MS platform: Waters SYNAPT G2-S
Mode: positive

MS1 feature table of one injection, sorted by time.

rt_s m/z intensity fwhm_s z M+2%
620 549.412 1.6e3 33 - -
620 326.378 1.1e3 135 - -
620 357.110 1.0e3 24 - -
620 675.513 8.3e2 127 - -
620 620.422 7.3e2 49 - -
620 214.253 6.1e2 97 - -
620 633.381 5.9e2 17 - -
620 368.425 5.4e2 121 - -
623 693.453 5.9e3 20 - -
623 591.385 5.5e3 20 1 -
623 170.097 5.2e3 240 - -
623 399.326 3.5e3 25 - -
623 593.343 2.7e3 24 - -
623 146.981 2.1e3 232 - -
623 261.110 1.6e3 208 - -
623 463.075 1.4e3 37 - -
623 617.402 1.2e3 20 - -
623 614.461 9.9e2 61 - -
623 261.131 9.1e2 32 - -
623 333.335 7.3e2 106 - -
623 189.114 7.3e2 179 - -
623 572.950 6.7e2 32 - -
623 667.453 6.2e2 37 - -
628 171.150 4.4e3 254 - -
628 495.307 2.5e3 37 - -
628 304.300 1.7e3 150 - -
628 732.544 1.5e3 29 1 -
628 758.219 1.5e3 40 1 59
628 307.189 1.5e3 73 - -
628 474.379 1.2e3 20 - -
628 174.128 1.2e3 215 - -
628 115.112 9.9e2 45 - -
628 269.719 9.4e2 50 - -
628 111.092 7.8e2 186 - -
628 621.420 6.4e2 52 - -
628 336.128 5.7e2 74 - -
632 745.586 4.8e3 20 - -
632 173.154 2.6e3 29 - -
632 795.544 1.8e3 45 - -
632 790.589 1.7e3 45 - -
